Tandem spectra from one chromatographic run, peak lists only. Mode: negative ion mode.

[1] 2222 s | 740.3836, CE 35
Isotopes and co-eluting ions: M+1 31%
269.9919|2%, 340.2729|11%, 397.3411|11%, 398.4791|4%, 415.4291|19%, 469.4346|14%, 526.2974|6%, 544.4249|100%, 549.5084|4%, 593.3840|27%, 611.4269|75%, 722.4866|60%

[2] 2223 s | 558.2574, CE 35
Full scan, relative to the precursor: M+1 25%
243.1143|13%, 314.3089|26%, 331.2783|2%, 411.3268|10%, 429.3551|59%, 470.3389|20%, 496.3448|9%, 514.2391|100%, 540.3524|35%, 548.6237|3%

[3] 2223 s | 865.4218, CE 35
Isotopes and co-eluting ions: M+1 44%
639.4938|4%, 719.4660|14%, 720.4551|8%, 844.4656|3%, 847.4287|100%, 848.4288|44%

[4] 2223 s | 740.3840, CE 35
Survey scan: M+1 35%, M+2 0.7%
270.2689|2%, 340.1794|18%, 380.1296|6%, 397.3743|13%, 398.3064|7%, 415.2827|17%, 425.4495|2%, 469.3611|18%, 494.2874|2%, 526.3005|11%, 544.4286|100%, 549.3619|6%, 593.3636|40%, 611.4769|82%, 722.4618|99%, 723.8692|3%

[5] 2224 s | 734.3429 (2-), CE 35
246.1644|3%, 552.8679|6%, 593.1342|4%, 602.0070|11%, 610.6945|2%, 694.4813|3%, 703.8515|2%, 707.3484|3%, 716.5057|100%, 719.3154|4%, 725.4163|15%, 1106.5142|5%, 1107.5404|2%, 1186.4326|3%, 1204.6206|5%, 1205.5942|3%

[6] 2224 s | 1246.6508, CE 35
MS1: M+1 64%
541.4888|11%, 559.3643|7%, 705.4580|4%, 803.4930|5%, 816.4958|7%, 843.4119|7%, 860.5936|3%, 861.4780|13%, 927.5825|8%, 931.5822|8%, 953.4253|3%, 971.0024|4%, 971.6063|61%, 989.5623|4%, 1078.6628|25%, 1100.5713|6%, 1210.6135|6%, 1228.5880|100%

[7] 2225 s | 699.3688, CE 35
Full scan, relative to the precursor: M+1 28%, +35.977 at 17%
224.1296|14%, 242.1095|3%, 325.1968|4%, 338.1755|4%, 355.2764|48%, 373.1758|6%, 453.2584|3%, 470.3615|4%, 471.3926|25%, 550.3222|4%, 551.3749|3%, 568.3287|65%, 681.4059|25%, 682.3868|100%

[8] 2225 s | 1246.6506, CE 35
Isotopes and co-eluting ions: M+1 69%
541.3369|13%, 559.3032|5%, 705.5474|4%, 803.4417|5%, 816.4941|7%, 843.4393|5%, 861.5131|11%, 927.6299|8%, 931.5754|7%, 953.5070|3%, 971.5011|65%, 989.6748|3%, 1060.5562|4%, 1078.5641|26%, 1099.6664|3%, 1100.4803|5%, 1210.5869|5%, 1228.5996|100%

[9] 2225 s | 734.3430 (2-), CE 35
553.0693|6%, 593.0153|3%, 601.8564|11%, 707.5140|6%, 716.4818|100%, 719.4799|3%, 725.4377|15%, 1106.4979|5%, 1124.6392|3%, 1186.5226|3%, 1204.5261|5%

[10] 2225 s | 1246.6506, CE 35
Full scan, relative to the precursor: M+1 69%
541.3291|14%, 559.3660|7%, 816.4840|6%, 843.3768|6%, 844.5994|4%, 861.4928|14%, 862.5149|4%, 927.5165|9%, 928.6754|4%, 931.5360|9%, 971.5297|72%, 972.5487|28%, 1078.5482|26%, 1079.5724|9%, 1100.5463|7%, 1210.6147|6%, 1228.6536|100%, 1229.6006|45%

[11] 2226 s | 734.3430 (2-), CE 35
553.0942|4%, 593.0014|4%, 602.0407|12%, 610.6202|2%, 703.6302|2%, 707.5677|4%, 716.6786|100%, 719.4330|3%, 725.5164|35%, 1106.5227|6%, 1107.6101|2%, 1204.4995|4%, 1205.5022|3%

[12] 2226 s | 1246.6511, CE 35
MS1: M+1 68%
541.4102|11%, 559.4084|5%, 656.4792|4%, 705.5221|4%, 803.5781|5%, 816.6029|6%, 843.3866|6%, 861.5221|10%, 927.5786|8%, 931.6106|8%, 971.5989|66%, 989.4994|4%, 1060.7180|3%, 1078.5730|26%, 1099.7050|5%, 1100.5803|4%, 1210.6320|6%, 1228.6173|100%

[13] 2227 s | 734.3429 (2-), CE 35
553.0678|7%, 592.9011|5%, 601.8066|12%, 639.5060|2%, 694.5131|2%, 703.6423|2%, 707.3187|3%, 716.4901|100%, 719.3632|5%, 725.3846|16%, 1106.5687|4%, 1124.6146|2%, 1186.5745|3%, 1204.5239|5%, 1205.6272|2%

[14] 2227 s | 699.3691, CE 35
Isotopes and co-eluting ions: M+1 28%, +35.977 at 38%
224.0540|21%, 228.1915|3%, 325.2413|5%, 338.2542|4%, 342.3821|4%, 355.1954|54%, 373.2117|6%, 453.1942|4%, 470.2635|2%, 471.3652|29%, 551.2918|3%, 552.4854|3%, 568.2935|70%, 681.3661|34%, 682.3856|100%

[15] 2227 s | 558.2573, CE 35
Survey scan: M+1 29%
225.0658|3%, 243.1827|31%, 244.1441|5%, 314.3305|35%, 315.2570|11%, 411.3453|18%, 429.2698|100%, 430.2761|28%, 470.1651|2%, 496.3104|15%, 497.3308|5%, 514.2985|30%, 515.3651|14%, 540.2659|66%, 541.3806|20%

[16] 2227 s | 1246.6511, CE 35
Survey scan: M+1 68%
541.3992|11%, 559.4176|6%, 705.4525|5%, 803.4971|5%, 816.4372|6%, 843.4736|5%, 861.5073|11%, 862.5389|5%, 927.6161|5%, 931.5563|8%, 971.5687|70%, 972.6561|29%, 1078.5510|32%, 1079.6150|9%, 1100.4797|7%, 1210.6594|5%, 1228.6075|100%, 1229.6039|46%

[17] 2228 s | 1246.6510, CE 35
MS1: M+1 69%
541.4401|16%, 559.3944|5%, 705.5969|5%, 803.5782|5%, 816.5448|6%, 843.4281|6%, 844.5233|5%, 861.4908|13%, 927.5312|8%, 931.5302|8%, 971.5343|79%, 972.6344|30%, 1078.5237|32%, 1079.6466|14%, 1100.5696|7%, 1211.5554|5%, 1228.6285|100%, 1229.6122|50%

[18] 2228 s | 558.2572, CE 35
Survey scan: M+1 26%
199.1110|2%, 243.1709|27%, 244.2628|2%, 314.2714|35%, 315.2819|5%, 411.3421|11%, 429.3298|100%, 430.4106|19%, 496.3748|9%, 497.4489|5%, 514.3832|27%, 515.3690|8%, 540.2668|72%, 541.3218|16%

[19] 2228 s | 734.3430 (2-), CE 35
553.0937|5%, 593.1771|3%, 602.0455|15%, 707.6309|5%, 716.6653|100%, 719.4323|3%, 725.5174|35%, 1106.5332|5%, 1107.6448|2%, 1124.6954|2%, 1204.5137|4%, 1205.6047|3%

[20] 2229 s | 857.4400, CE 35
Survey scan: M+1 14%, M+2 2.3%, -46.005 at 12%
470.3708|5%, 471.4296|5%, 513.4838|7%, 514.4333|7%, 642.4170|4%, 643.4443|9%, 665.5460|4%, 708.5375|8%, 709.4393|29%, 710.4743|9%, 725.4385|10%, 726.4855|26%, 727.4587|100%, 728.5424|18%, 758.4238|4%, 838.4507|45%, 839.4560|33%, 840.5488|5%

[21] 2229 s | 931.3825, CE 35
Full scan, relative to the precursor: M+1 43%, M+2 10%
348.1763|3%, 349.3096|2%, 790.5197|7%, 791.5497|5%, 816.4868|3%, 833.7559|9%, 834.5292|100%, 835.4537|65%, 914.4143|2%

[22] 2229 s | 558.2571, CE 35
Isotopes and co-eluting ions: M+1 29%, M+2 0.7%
243.0780|26%, 244.1466|5%, 314.1885|40%, 315.2499|8%, 332.3720|3%, 411.2910|15%, 412.4337|3%, 429.3000|100%, 430.3800|27%, 452.2817|3%, 470.1744|3%, 496.2850|10%, 497.3475|6%, 514.3057|23%, 515.3563|9%, 540.2780|81%, 541.3549|15%

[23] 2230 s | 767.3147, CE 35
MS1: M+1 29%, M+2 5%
419.3455|2%, 516.3591|2%, 669.4161|100%

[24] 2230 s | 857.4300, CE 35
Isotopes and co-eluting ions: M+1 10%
340.2794|5%, 470.3775|5%, 513.3574|8%, 514.4781|6%, 642.5878|5%, 643.5480|8%, 644.4448|4%, 708.3709|9%, 709.4195|33%, 710.4976|16%, 725.5128|9%, 726.5312|32%, 727.4897|100%, 728.5020|36%, 759.3958|4%, 838.4313|52%, 839.4575|45%, 840.6113|10%

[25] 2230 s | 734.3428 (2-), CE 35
553.0088|6%, 593.1134|5%, 602.0547|13%, 685.5807|2%, 703.7531|2%, 707.6346|5%, 716.6251|100%, 717.4869|4%, 719.4527|3%, 725.5379|32%, 1106.4923|5%, 1107.6152|3%, 1204.5499|4%, 1205.6565|3%

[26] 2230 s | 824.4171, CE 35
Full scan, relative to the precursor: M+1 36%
284.2641|3%, 371.3314|13%, 500.2803|25%, 608.3862|7%, 614.3016|2%, 647.4984|5%, 659.3973|4%, 665.4012|3%, 677.4149|6%, 691.5486|3%, 695.4621|100%, 709.4813|4%, 794.5926|7%, 805.8386|3%, 806.4584|17%

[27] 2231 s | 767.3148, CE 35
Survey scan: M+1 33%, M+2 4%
669.3474|100%

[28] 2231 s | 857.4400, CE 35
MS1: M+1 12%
340.3010|5%, 341.3011|4%, 470.3290|5%, 471.3408|5%, 513.3956|8%, 514.3795|6%, 643.4318|9%, 665.5114|5%, 708.4242|8%, 709.4479|30%, 710.4236|9%, 725.4191|9%, 726.5020|29%, 727.4515|100%, 728.4456|20%, 838.4647|48%, 839.4759|36%, 840.4819|6%

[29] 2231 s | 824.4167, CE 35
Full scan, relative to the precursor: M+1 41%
284.2548|3%, 323.3052|2%, 340.4008|3%, 341.3042|3%, 371.2699|12%, 500.3476|34%, 597.3369|4%, 608.5069|9%, 647.4048|3%, 659.4282|3%, 665.3397|3%, 677.4031|6%, 695.4240|100%, 709.3653|3%, 794.5106|7%, 806.5480|19%

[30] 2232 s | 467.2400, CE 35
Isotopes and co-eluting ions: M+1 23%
164.1010|8%, 173.9008|2%, 250.1985|2%, 260.1732|2%, 285.1599|6%, 302.2743|10%, 425.3529|21%, 450.3006|100%

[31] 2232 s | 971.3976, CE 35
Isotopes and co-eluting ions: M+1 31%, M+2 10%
551.3525|3%, 569.2765|4%, 613.3389|15%, 667.3331|7%, 711.3113|22%, 822.2499|3%, 891.4423|3%, 909.4344|20%, 927.5035|35%, 935.4091|12%, 952.6423|15%, 953.4180|100%

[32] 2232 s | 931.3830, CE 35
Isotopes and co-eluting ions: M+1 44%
348.2473|2%, 392.1758|2%, 538.3458|2%, 789.4370|9%, 815.4223|3%, 833.4503|100%

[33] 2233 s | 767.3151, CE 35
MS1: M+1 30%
419.3588|2%, 516.3624|3%, 669.3857|100%

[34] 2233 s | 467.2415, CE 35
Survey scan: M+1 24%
164.0117|6%, 250.1974|2%, 260.1818|3%, 285.2467|7%, 302.2524|13%, 423.3768|2%, 425.3152|23%, 450.3165|100%

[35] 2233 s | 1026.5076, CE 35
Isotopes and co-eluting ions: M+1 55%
727.4022|5%, 764.2379|11%, 798.1577|9%, 813.8549|9%, 897.7031|5%, 912.1542|10%, 962.5786|100%, 968.0232|14%, 978.9366|4%, 996.2703|31%, 1001.9792|19%, 1008.5978|27%

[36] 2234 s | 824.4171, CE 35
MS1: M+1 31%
340.1312|4%, 341.2189|5%, 371.3672|15%, 468.3857|2%, 482.3040|3%, 500.3383|37%, 583.5744|3%, 597.4573|3%, 608.4688|9%, 614.3619|2%, 647.3674|7%, 659.3934|3%, 665.4308|5%, 677.4315|8%, 695.4088|100%, 709.4812|7%, 794.4274|6%, 806.5521|26%

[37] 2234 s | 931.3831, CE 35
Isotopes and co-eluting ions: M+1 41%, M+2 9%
348.2450|3%, 392.2206|2%, 538.3898|3%, 789.4297|8%, 815.4991|3%, 833.4332|100%, 913.3487|3%

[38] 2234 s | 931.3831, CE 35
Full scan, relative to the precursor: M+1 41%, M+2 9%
348.1912|3%, 392.2399|3%, 538.2808|3%, 789.4709|7%, 790.4822|3%, 815.5161|3%, 833.4245|100%, 834.4183|42%, 913.3170|3%

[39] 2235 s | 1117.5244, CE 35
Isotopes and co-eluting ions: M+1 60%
576.5763|21%, 858.4899|15%, 942.5759|100%, 1055.5122|16%, 1072.6979|37%, 1098.8103|9%, 1099.6260|39%

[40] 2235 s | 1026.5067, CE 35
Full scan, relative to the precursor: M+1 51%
312.0435|7%, 530.4067|17%, 658.5750|15%, 748.4397|27%, 776.5923|5%, 787.6722|20%, 808.2834|6%, 855.1858|8%, 944.7047|17%, 962.5078|100%, 978.2266|11%, 982.8630|16%, 994.4486|6%, 1004.6833|27%, 1008.4254|6%, 1011.7174|5%

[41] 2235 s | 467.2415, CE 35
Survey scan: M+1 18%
164.0071|7%, 174.0559|2%, 250.2191|3%, 260.2335|2%, 285.3031|6%, 302.2983|12%, 425.3269|21%, 450.2880|100%

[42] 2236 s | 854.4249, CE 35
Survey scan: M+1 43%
339.8215|3%, 340.4221|8%, 384.3056|4%, 469.4072|12%, 494.2671|3%, 512.3396|15%, 641.5037|9%, 663.5280|7%, 707.4097|27%, 708.5535|5%, 725.4672|100%, 740.5551|2%, 836.4490|40%, 837.5242|20%

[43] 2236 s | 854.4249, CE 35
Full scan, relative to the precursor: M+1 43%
340.2151|8%, 384.3426|4%, 469.3453|10%, 470.3696|3%, 494.2845|3%, 512.3328|15%, 513.4154|3%, 641.4354|13%, 642.5145|4%, 663.3963|5%, 707.4181|26%, 708.4511|15%, 725.4850|100%, 726.5449|30%, 740.5375|3%, 836.4729|36%, 837.4166|35%, 838.5358|10%

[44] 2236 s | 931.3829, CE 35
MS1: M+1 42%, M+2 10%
348.2661|3%, 392.2684|2%, 538.3729|2%, 789.4146|8%, 815.5418|3%, 833.4378|100%, 912.4857|3%, 913.3903|2%

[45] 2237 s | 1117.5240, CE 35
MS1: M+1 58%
539.6553|46%, 802.6570|88%, 855.6788|33%, 952.8680|16%, 978.5544|67%, 1038.3760|51%, 1098.7317|25%, 1099.6327|100%

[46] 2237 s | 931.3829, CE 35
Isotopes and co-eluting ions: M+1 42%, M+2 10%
348.2623|4%, 392.2230|2%, 538.4011|2%, 789.4821|9%, 790.5043|4%, 815.4456|3%, 833.4750|100%, 834.4270|44%, 913.5174|3%

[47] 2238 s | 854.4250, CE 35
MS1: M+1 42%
340.2482|7%, 366.2755|2%, 384.3224|4%, 469.2552|10%, 494.3831|3%, 512.3168|13%, 608.3987|3%, 641.4500|10%, 663.5157|7%, 707.4064|27%, 708.4370|5%, 725.4388|100%, 740.4842|3%, 820.6461|2%, 836.4436|40%, 837.4611|19%

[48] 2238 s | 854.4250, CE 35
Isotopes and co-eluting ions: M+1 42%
340.2053|9%, 384.3171|3%, 469.3669|9%, 494.2781|3%, 512.3331|13%, 513.3113|4%, 608.3421|3%, 641.4213|12%, 642.4299|4%, 663.5161|4%, 707.4102|31%, 708.3791|13%, 725.4427|100%, 726.5313|33%, 820.3896|3%, 836.4824|36%, 837.4341|33%, 838.5795|8%

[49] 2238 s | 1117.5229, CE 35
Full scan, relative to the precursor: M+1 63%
674.4073|33%, 779.5879|100%, 810.8010|47%, 931.8755|35%, 1036.8013|83%, 1037.6724|41%, 1055.5085|23%, 1099.9410|99%

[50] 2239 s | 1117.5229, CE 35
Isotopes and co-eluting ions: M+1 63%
559.4081|20%, 744.4514|15%, 805.4565|8%, 956.7064|59%, 1020.5983|17%, 1055.4396|27%, 1056.2239|79%, 1069.8610|16%, 1074.8174|66%, 1082.6063|18%, 1098.2017|48%, 1100.3002|100%, 1101.0410|19%

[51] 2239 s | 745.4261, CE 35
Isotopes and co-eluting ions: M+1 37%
224.0925|4%, 246.2033|4%, 290.2480|61%, 325.3508|4%, 345.3951|4%, 355.2458|28%, 389.3143|18%, 406.3859|30%, 407.4653|3%, 486.3212|8%, 487.4825|8%, 503.4763|7%, 570.4338|20%, 571.3872|100%, 586.3412|13%, 614.4393|87%, 727.6342|5%, 728.5268|14%

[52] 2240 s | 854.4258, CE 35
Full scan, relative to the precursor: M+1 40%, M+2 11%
340.2290|8%, 384.3576|4%, 469.3309|10%, 494.3735|3%, 512.3262|12%, 608.4034|2%, 641.5328|10%, 663.4034|7%, 707.3810|29%, 708.5117|7%, 725.4611|100%, 740.4887|3%, 836.4513|37%, 837.5239|20%

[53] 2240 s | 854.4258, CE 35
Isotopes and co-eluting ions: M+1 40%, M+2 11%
340.2817|9%, 366.2012|2%, 384.2867|4%, 469.3730|9%, 494.3394|2%, 512.3873|12%, 513.3522|3%, 641.4166|11%, 642.4733|3%, 663.5760|6%, 707.4036|28%, 708.4575|14%, 725.4567|100%, 726.4604|34%, 740.4235|3%, 836.4496|35%, 837.4734|33%, 838.5001|8%

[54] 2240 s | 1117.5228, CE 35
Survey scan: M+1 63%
407.3134|4%, 516.6044|4%, 657.6674|10%, 680.3886|4%, 740.3626|6%, 829.3781|6%, 841.8563|8%, 874.5078|4%, 891.6301|6%, 956.6960|15%, 1020.7179|14%, 1030.7432|6%, 1074.8838|5%, 1083.8101|13%, 1096.3638|5%, 1099.8729|39%, 1100.5150|100%, 1115.1458|5%

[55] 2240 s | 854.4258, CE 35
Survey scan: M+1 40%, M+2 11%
340.2880|6%, 341.2656|4%, 469.3513|6%, 470.3711|6%, 512.3107|6%, 513.3613|9%, 641.6236|3%, 642.4630|10%, 664.6214|4%, 707.6689|8%, 708.4493|30%, 709.4042|14%, 725.7285|27%, 726.5284|100%, 727.4957|20%, 837.4700|47%, 838.4326|33%, 839.4796|5%

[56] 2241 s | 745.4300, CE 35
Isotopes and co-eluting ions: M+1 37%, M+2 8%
246.1884|6%, 290.2652|59%, 355.2326|23%, 389.2703|16%, 406.3392|20%, 465.4832|3%, 486.3301|5%, 487.5832|5%, 503.3890|7%, 531.4019|6%, 570.6912|37%, 571.3948|100%, 582.4879|5%, 586.3668|11%, 614.4129|89%, 684.5448|4%, 727.4079|6%, 728.4627|19%

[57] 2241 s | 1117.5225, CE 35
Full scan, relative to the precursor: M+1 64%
374.3092|7%, 448.0921|5%, 504.7189|16%, 557.2122|5%, 559.4589|38%, 675.6241|6%, 749.2083|20%, 865.8173|9%, 919.7319|16%, 925.5439|13%, 971.5754|13%, 1069.4065|24%, 1073.6938|6%, 1083.3854|6%, 1088.3994|6%, 1099.9207|100%, 1100.7441|73%, 1101.5861|10%

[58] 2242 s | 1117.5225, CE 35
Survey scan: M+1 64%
545.3794|9%, 560.3896|9%, 675.4210|8%, 686.5472|17%, 707.4399|8%, 905.1428|7%, 909.5364|7%, 945.7037|8%, 964.4387|14%, 1031.7363|23%, 1052.4574|23%, 1060.8003|12%, 1074.7416|26%, 1075.5538|100%, 1083.9397|8%, 1086.2217|31%, 1100.6567|75%, 1101.7961|33%

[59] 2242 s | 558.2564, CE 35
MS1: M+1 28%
243.1416|16%, 244.1798|14%, 314.2095|20%, 315.2341|21%, 316.2761|3%, 411.5023|4%, 412.2516|10%, 413.4150|3%, 429.3151|21%, 430.3253|100%, 431.3671|17%, 497.2894|14%, 515.3703|13%, 516.4588|6%, 541.2444|81%, 542.2820|16%

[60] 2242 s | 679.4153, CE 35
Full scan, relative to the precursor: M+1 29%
227.1141|9%, 340.3776|3%, 468.4233|8%, 565.4450|95%, 661.5052|27%, 662.4786|100%

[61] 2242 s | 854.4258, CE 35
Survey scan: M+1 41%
340.2168|6%, 341.2667|5%, 469.3745|5%, 470.3442|9%, 512.3568|4%, 513.3733|10%, 642.4777|10%, 664.5616|5%, 707.5724|9%, 708.4567|33%, 709.4629|14%, 725.5999|24%, 726.4783|100%, 727.4694|26%, 741.4236|5%, 837.4405|48%, 838.4879|38%, 839.4200|6%

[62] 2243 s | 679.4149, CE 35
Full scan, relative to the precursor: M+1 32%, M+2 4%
227.1333|7%, 468.4299|7%, 547.4454|2%, 565.4774|100%, 661.7047|38%, 662.5054|95%

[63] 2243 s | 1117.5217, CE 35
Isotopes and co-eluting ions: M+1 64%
560.1943|6%, 561.1072|33%, 731.5254|5%, 813.4832|7%, 882.6554|7%, 930.5750|6%, 945.8622|5%, 952.9865|10%, 973.0289|7%, 973.9877|5%, 1031.6121|41%, 1056.6311|11%, 1057.6459|6%, 1070.4976|10%, 1075.5779|100%, 1100.8958|14%, 1101.6023|39%, 1102.7144|7%

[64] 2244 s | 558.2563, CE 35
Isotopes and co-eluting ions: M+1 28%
243.1827|21%, 244.1894|19%, 245.0789|2%, 314.1956|16%, 315.2736|26%, 316.1929|6%, 411.1915|3%, 412.2399|14%, 413.3948|3%, 429.3140|27%, 430.2955|100%, 431.3642|14%, 497.3151|15%, 498.4061|4%, 515.3045|17%, 516.2606|2%, 541.2566|87%, 542.2921|14%

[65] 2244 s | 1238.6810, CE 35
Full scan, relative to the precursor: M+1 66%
444.0151|13%, 592.3379|21%, 673.4590|12%, 684.6124|24%, 702.3681|19%, 742.7683|10%, 783.3337|12%, 978.6682|9%, 1088.5278|52%, 1106.6771|14%, 1174.5519|45%, 1176.3912|44%, 1198.5149|35%, 1203.1492|26%, 1205.9739|21%, 1219.5409|30%, 1220.5830|100%, 1221.6324|54%

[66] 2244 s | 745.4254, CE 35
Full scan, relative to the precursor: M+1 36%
224.1351|4%, 290.2467|55%, 325.1345|3%, 355.3371|20%, 389.2195|11%, 406.3043|25%, 454.3124|4%, 486.4847|4%, 487.4152|3%, 503.3145|6%, 527.5108|3%, 531.4887|6%, 543.4670|4%, 570.3976|14%, 571.3919|100%, 586.4376|8%, 614.3782|85%, 728.5739|16%

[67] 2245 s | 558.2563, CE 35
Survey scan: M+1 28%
243.2086|24%, 314.2879|43%, 331.2348|2%, 411.2258|17%, 429.3113|100%, 496.4510|11%, 514.4191|17%, 540.2899|58%

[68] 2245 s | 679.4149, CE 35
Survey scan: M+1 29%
227.1621|8%, 340.4196|2%, 468.4080|5%, 565.4525|98%, 661.6677|33%, 662.5341|100%

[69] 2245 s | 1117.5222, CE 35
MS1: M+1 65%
559.2969|4%, 586.4039|3%, 675.3254|6%, 778.1605|3%, 817.8839|5%, 972.1427|4%, 1004.8765|5%, 1031.6755|32%, 1038.5117|4%, 1052.9326|3%, 1058.4874|4%, 1070.7732|7%, 1075.7073|100%, 1086.7926|3%, 1087.9855|8%, 1100.7712|12%, 1101.6185|15%, 1102.6783|3%

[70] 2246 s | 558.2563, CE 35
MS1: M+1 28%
243.1857|21%, 244.1824|20%, 245.2051|6%, 314.2432|20%, 315.3008|36%, 316.2842|4%, 411.3730|3%, 412.3111|20%, 413.3962|3%, 429.4080|28%, 430.3438|100%, 431.3189|30%, 497.3431|13%, 498.3875|8%, 515.3359|18%, 516.3806|6%, 541.2550|96%, 542.3630|18%

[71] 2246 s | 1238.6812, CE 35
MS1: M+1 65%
398.3336|27%, 529.3003|11%, 661.3400|13%, 702.4620|33%, 704.7216|21%, 729.9606|33%, 765.6317|9%, 782.1878|29%, 1021.4697|7%, 1089.6364|7%, 1120.7334|9%, 1140.7051|31%, 1176.2048|30%, 1199.4355|100%, 1203.5122|29%, 1204.3320|7%, 1208.7316|32%, 1220.6917|52%

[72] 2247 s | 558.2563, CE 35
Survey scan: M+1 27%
243.1329|24%, 314.1793|46%, 331.2031|4%, 411.2352|11%, 429.3414|100%, 496.3467|12%, 514.4203|15%, 540.2697|57%

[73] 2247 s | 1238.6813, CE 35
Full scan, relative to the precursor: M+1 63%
651.2607|13%, 662.3741|17%, 668.4338|9%, 684.2228|48%, 702.7822|44%, 703.4709|24%, 915.9535|13%, 935.1051|10%, 1060.4648|26%, 1065.5596|6%, 1106.1324|7%, 1193.7845|7%, 1207.2471|47%, 1220.4709|100%

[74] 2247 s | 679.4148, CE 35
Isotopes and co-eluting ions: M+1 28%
227.1668|8%, 468.3860|7%, 469.5447|3%, 521.4825|2%, 547.4200|3%, 548.4464|3%, 565.4866|90%, 566.4742|36%, 661.6838|37%, 662.5320|100%, 663.5374|42%

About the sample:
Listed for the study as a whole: food metagenome, blank sample
Instrument: LTQ-FT (Thermo Fisher Scientific)
Sample: food: Cheeses (processed); organism: food metagenome
Data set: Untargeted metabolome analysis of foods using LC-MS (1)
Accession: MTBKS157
